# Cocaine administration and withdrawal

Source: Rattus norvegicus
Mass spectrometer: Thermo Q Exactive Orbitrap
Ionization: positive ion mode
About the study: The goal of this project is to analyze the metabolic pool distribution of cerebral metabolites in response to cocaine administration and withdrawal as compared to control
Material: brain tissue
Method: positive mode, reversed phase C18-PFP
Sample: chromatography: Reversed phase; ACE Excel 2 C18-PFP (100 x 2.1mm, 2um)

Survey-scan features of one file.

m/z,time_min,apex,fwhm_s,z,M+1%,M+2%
129.2,0.51,5.0e4,5,-,-,-
154.8,0.51,7.8e4,5,-,-,-
236.0,0.53,4.4e4,2,-,-,-
255.0,0.53,3.2e4,5,-,-,-
308.3,0.53,7.2e4,3,-,-,-
514.0,0.53,5.4e4,5,-,-,-
544.5,0.53,4.9e4,2,-,-,-
126.1,0.53,3.9e4,4,-,-,-
498.9,0.53,3.8e4,6,-,-,-
485.8,0.53,3.6e4,2,-,-,-
486.9,0.53,3.6e4,5,1,51,-
446.0,0.53,3.6e4,3,-,-,-
304.5,0.54,1.4e5,2,-,-,-
248.0,0.54,7.1e4,3,-,-,-
415.8,0.54,6.4e4,3,-,-,-
416.7,0.54,6.0e4,2,-,-,-
473.3,0.54,5.7e4,4,-,-,-
306.7,0.54,4.5e4,3,-,-,-
622.3,0.54,4.2e4,2,-,-,-
639.2,0.54,4.1e4,5,-,-,-
641.9,0.54,4.0e4,2,-,-,-
414.0,0.54,3.8e4,5,-,-,-
671.1,0.54,3.5e4,4,-,-,-
507.9,0.54,3.3e4,2,-,-,-
543.8,0.54,3.3e4,6,-,-,-
619.7,0.54,3.2e4,2,-,-,-
256.1,0.54,3.1e4,3,-,-,-
250.0,0.54,3.0e4,4,-,-,-
400.5,0.55,1.2e5,4,-,-,-
194.9,0.55,1.0e5,3,-,-,-
120.2,0.55,8.3e4,4,-,-,-
217.0,0.55,6.1e4,4,-,-,-
305.6,0.55,5.6e4,3,-,-,-
514.9,0.55,5.3e4,4,-,-,-
204.2,0.55,5.1e4,5,-,-,-
286.6,0.55,4.9e4,4,-,-,-
515.9,0.55,4.8e4,5,-,-,-
142.8,0.55,4.5e4,2,-,-,-
468.8,0.55,4.4e4,2,-,-,-
496.7,0.55,3.3e4,2,-,-,-
174.0,0.55,3.0e4,4,-,-,-
180.9,0.56,1.4e5,4,-,-,-
399.9,0.56,6.2e4,4,-,-,-
437.6,0.56,5.7e4,2,1,45,-
184.3,0.56,5.5e4,5,-,-,-
517.0,0.56,4.0e4,2,-,-,-
403.6,0.56,4.0e4,3,-,-,-
701.7,0.56,3.7e4,5,-,-,-
347.6,0.56,3.2e4,3,-,-,-
672.4,0.56,3.1e4,3,-,-,-
470.8,0.56,3.0e4,3,-,-,-
246.8,0.56,1.4e5,3,-,-,-
248.9,0.56,9.6e4,3,-,-,-
401.5,0.56,8.7e4,4,-,-,-
177.0,0.56,6.0e4,4,-,-,-
231.0,0.56,5.7e4,3,-,-,-
262.2,0.56,5.0e4,3,-,-,-
332.4,0.56,4.9e4,3,-,-,-
423.3,0.56,4.3e4,2,-,-,-
458.4,0.56,3.9e4,3,-,-,-
583.9,0.56,3.9e4,4,-,-,-
471.7,0.56,3.9e4,3,-,-,-
436.9,0.56,3.4e4,4,-,-,-
333.6,0.56,3.3e4,3,-,-,-
304.1,0.57,9.9e4,4,-,-,-
161.1,0.57,8.3e4,5,-,-,-
305.0,0.57,7.7e4,2,-,-,-
251.1,0.57,6.0e4,3,-,-,-
438.1,0.57,4.4e4,3,-,-,-
467.5,0.57,4.4e4,3,-,-,-
473.8,0.57,4.1e4,4,-,-,-
414.9,0.57,4.0e4,3,-,-,-
603.5,0.57,3.7e4,3,-,-,-
742.3,0.57,3.6e4,2,-,-,-
595.3,0.57,3.5e4,3,-,-,-
664.1,0.57,3.4e4,4,-,-,-
677.7,0.57,3.4e4,5,-,-,-
388.6,0.57,3.4e4,1,-,-,-
253.1,0.57,3.2e4,2,-,-,-
717.7,0.57,3.2e4,8,-,-,-
86.3,0.57,3.2e4,3,-,-,-
468.4,0.57,3.2e4,4,-,-,-
716.8,0.57,3.1e4,6,-,-,-
301.0,0.58,5.5e4,3,-,-,-
485.1,0.58,5.3e4,2,-,-,-
483.1,0.58,4.9e4,2,-,-,-
466.2,0.58,4.2e4,4,-,-,-
430.3,0.58,4.0e4,4,-,-,-
605.2,0.58,3.9e4,4,-,-,-
470.1,0.58,3.7e4,5,-,-,-
396.9,0.58,3.4e4,2,-,-,-
404.5,0.58,3.1e4,4,-,-,-
215.1,0.58,1.1e5,2,-,-,-
183.1,0.58,8.0e4,3,-,-,-
237.0,0.58,5.0e4,5,-,-,-
765.4,0.58,4.3e4,3,-,-,-
173.0,0.58,4.2e4,1,-,-,-
552.2,0.58,4.1e4,4,-,-,-
201.1,0.58,3.6e4,7,-,-,-
351.0,0.58,3.5e4,3,-,-,-
556.8,0.58,3.5e4,6,-,-,-
497.9,0.58,3.2e4,5,-,-,-
155.2,0.59,5.7e4,4,-,-,-
572.9,0.59,5.1e4,2,-,-,-
708.9,0.59,4.6e4,2,-,-,-
456.9,0.59,3.9e4,2,-,-,-
625.0,0.59,3.6e4,6,-,-,-
489.0,0.59,3.6e4,3,-,-,-
321.2,0.59,3.3e4,2,-,-,-
718.9,0.59,3.0e4,3,-,-,-
589.0,0.60,5.5e4,5,-,-,-
592.6,0.60,4.3e4,2,-,-,-
558.7,0.60,3.7e4,8,-,-,-
848.7,0.60,3.5e4,7,-,-,-
537.9,0.60,3.4e4,9,-,-,-
307.0,0.60,3.3e4,2,-,-,-
743.9,0.60,3.2e4,3,-,-,-
171.0,0.60,8.7e4,4,-,-,-
610.7,0.60,7.1e4,2,1,51,-
109.1,0.60,6.4e4,3,-,-,-
496.8,0.60,6.2e4,1,-,-,-
596.8,0.60,4.7e4,5,-,-,-
591.1,0.60,4.3e4,3,-,-,-
887.9,0.60,3.8e4,2,-,-,-
789.0,0.60,3.6e4,4,-,-,-
706.8,0.60,3.3e4,8,-,-,-
562.7,0.61,1.4e5,3,-,-,-
410.7,0.61,1.4e5,2,-,-,-
662.7,0.61,1.4e5,2,1,26,-
510.8,0.61,1.3e5,2,-,-,-
646.7,0.61,1.2e5,2,-,-,-
578.8,0.61,1.2e5,3,-,-,-
594.8,0.61,1.1e5,3,-,-,-
223.1,0.61,1.0e5,3,-,-,-
730.7,0.61,9.5e4,1,-,-,-
630.6,0.61,9.0e4,3,-,-,-
374.9,0.61,8.7e4,3,-,-,-
714.7,0.61,8.2e4,3,1,41,-
394.7,0.61,7.7e4,2,-,-,-
746.6,0.61,7.3e4,2,-,-,-
716.4,0.61,6.9e4,3,-,-,-
619.7,0.61,6.9e4,3,-,-,-
798.6,0.61,6.7e4,3,-,-,-
732.7,0.61,6.5e4,3,-,-,-
698.7,0.61,6.5e4,3,-,-,-
458.8,0.61,6.3e4,3,-,-,-
882.6,0.61,6.2e4,3,-,-,-
830.1,0.61,5.9e4,3,-,-,-
694.7,0.61,5.4e4,5,1,71,-
462.8,0.61,5.0e4,2,-,-,-
790.6,0.61,4.9e4,4,1,68,-
496.1,0.61,4.3e4,4,-,-,-
593.9,0.61,4.2e4,2,-,-,-
878.7,0.61,4.1e4,3,-,-,-
965.7,0.61,4.0e4,2,-,-,-
801.5,0.61,3.9e4,3,-,-,-
80.3,0.61,3.9e4,3,-,-,-
553.8,0.61,3.8e4,4,-,-,-
444.9,0.61,3.8e4,7,-,-,-
528.9,0.61,3.8e4,6,-,-,-
108.5,0.61,3.7e4,2,-,-,-
689.8,0.61,3.3e4,3,-,-,-
957.7,0.61,3.2e4,3,-,-,-
391.0,0.61,3.1e4,2,-,-,-
574.0,0.61,3.1e4,2,-,-,-
478.7,0.62,1.3e5,3,1,25,-
442.9,0.62,9.9e4,2,-,-,-
546.5,0.62,9.2e4,2,-,-,-
603.8,0.62,8.6e4,2,1,40,-
159.0,0.62,8.4e4,3,-,-,-
678.6,0.62,7.4e4,3,1,44,-
664.7,0.62,7.2e4,3,-,-,-
519.9,0.62,7.2e4,2,-,-,-
503.8,0.62,6.4e4,3,1,29,-
571.9,0.62,6.2e4,1,-,-,-
587.8,0.62,6.2e4,2,-,-,-
655.7,0.62,6.1e4,3,-,-,-
648.7,0.62,5.8e4,4,-,-,-
680.7,0.62,5.8e4,3,1,65,-
564.8,0.62,5.7e4,2,-,-,-
782.7,0.62,5.5e4,3,-,-,-
748.5,0.62,5.3e4,2,-,-,-
613.0,0.62,5.3e4,5,-,-,-
771.2,0.62,5.2e4,3,-,-,-
467.9,0.62,5.0e4,5,-,-,-
580.6,0.62,4.8e4,4,-,-,-
618.0,0.62,4.5e4,5,-,-,-
953.7,0.62,4.2e4,3,-,-,-
921.0,0.62,4.0e4,4,-,-,-
227.1,0.62,3.7e4,3,-,-,-
787.8,0.62,3.6e4,3,-,-,-
718.3,0.62,3.5e4,5,-,-,-
635.6,0.62,3.4e4,3,-,-,-
781.5,0.62,3.3e4,5,-,-,-
446.8,0.62,3.2e4,3,-,-,-
991.1,0.62,3.1e4,4,-,-,-
932.1,0.62,3.0e4,6,-,-,-
232.1,0.62,1.1e5,2,-,-,-
936.3,0.62,1.1e5,3,-,-,-
614.9,0.62,8.5e4,2,-,-,-
